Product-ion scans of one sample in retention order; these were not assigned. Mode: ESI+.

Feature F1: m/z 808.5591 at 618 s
804.547 / 100
804.227 / 51
804.877 / 50
805.175 / 34
806.562 / 29
759.858 / 23
789.206 / 22
755.527 / 20
754.853 / 20
789.524 / 18
656.984 / 16
806.899 / 15
807.058 / 15
788.847 / 14
755.191 / 14
788.883 / 13
345.909 / 13
804.117 / 12

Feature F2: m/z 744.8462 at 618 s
740.842 / 100
741.176 / 73
741.511 / 68
744.843 / 52
725.830 / 26
725.495 / 23
741.844 / 18
726.501 / 13
726.161 / 11
740.511 / 9
741.275 / 8
311.178 / 7
742.853 / 7
233.172 / 7
742.503 / 7
307.112 / 6
433.267 / 6
408.789 / 6

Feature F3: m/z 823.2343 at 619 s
823.228 / 100
819.233 / 28
819.555 / 26
821.566 / 16
820.560 / 14
821.087 / 13
818.906 / 12
804.213 / 12
726.178 / 9
782.064 / 9
803.863 / 8
789.201 / 7
739.846 / 7
774.530 / 7
738.518 / 6
812.286 / 6
782.491 / 6
820.079 / 6

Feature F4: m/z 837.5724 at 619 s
837.566 / 100
833.573 / 43
173.078 / 25
833.893 / 23
835.924 / 22
834.057 / 19
744.489 / 19
835.096 / 18
834.911 / 16
725.494 / 16
491.312 / 15
818.582 / 14
779.179 / 14
205.050 / 13
833.233 / 13
271.166 / 13
562.883 / 13
177.114 / 12

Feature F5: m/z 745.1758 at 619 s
741.170 / 100
745.178 / 99
741.506 / 64
725.825 / 52
725.492 / 44
726.166 / 43
743.505 / 36
726.501 / 32
117.090 / 25
742.161 / 22
561.368 / 18
433.284 / 16
437.284 / 16
666.193 / 15
742.476 / 15
741.056 / 15
175.129 / 14
741.852 / 14

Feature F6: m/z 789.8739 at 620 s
789.873 / 100
787.553 / 14
787.212 / 9
788.220 / 8
166.126 / 7
764.512 / 5
786.872 / 5
787.845 / 5
786.206 / 5
342.225 / 4
375.050 / 4
737.504 / 4
786.540 / 4
297.855 / 4
744.184 / 4
380.250 / 4
787.023 / 4
206.143 / 4

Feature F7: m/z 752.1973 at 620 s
749.841 / 100
725.843 / 89
726.825 / 61
749.517 / 61
726.165 / 44
750.166 / 44
748.005 / 35
750.509 / 35
409.768 / 33
228.814 / 32
748.766 / 32
725.489 / 31
87.045 / 29
179.114 / 28
431.293 / 27
728.517 / 27
607.422 / 26
518.346 / 24

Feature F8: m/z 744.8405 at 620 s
744.845 / 100
741.176 / 91
740.836 / 79
741.507 / 62
725.835 / 39
725.494 / 22
741.857 / 16
726.175 / 14
621.413 / 13
742.171 / 12
742.528 / 10
497.325 / 10
117.091 / 10
743.306 / 10
743.166 / 9
740.506 / 9
641.938 / 8
725.981 / 8

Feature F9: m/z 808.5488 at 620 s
808.552 / 100
804.549 / 96
804.883 / 71
804.208 / 71
806.579 / 56
805.217 / 26
754.841 / 23
759.189 / 20
641.508 / 15
788.858 / 15
492.327 / 14
743.202 / 14
789.537 / 14
507.008 / 13
791.025 / 13
805.056 / 13
789.166 / 13
805.558 / 13

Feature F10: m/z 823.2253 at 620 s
823.233 / 100
821.234 / 17
819.229 / 16
819.893 / 15
726.169 / 12
819.577 / 12
821.571 / 11
471.364 / 9
774.191 / 7
740.493 / 7
339.321 / 6
725.829 / 6
769.148 / 6
819.044 / 6
752.844 / 6
137.113 / 6
478.306 / 6
540.864 / 6

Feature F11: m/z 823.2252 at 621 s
823.218 / 100
819.224 / 22
819.560 / 19
821.581 / 15
803.553 / 14
769.190 / 13
820.898 / 11
803.883 / 10
384.259 / 10
726.160 / 9
281.846 / 9
758.624 / 9
775.533 / 9
519.324 / 9
804.541 / 8
789.600 / 8
798.867 / 8
819.901 / 8

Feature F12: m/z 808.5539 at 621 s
808.558 / 100
804.550 / 55
804.210 / 54
806.575 / 38
789.533 / 33
725.488 / 30
789.192 / 26
804.883 / 21
805.162 / 21
389.268 / 17
737.507 / 16
108.088 / 15
233.172 / 15
606.391 / 15
790.088 / 15
293.889 / 14
794.497 / 12
803.456 / 12
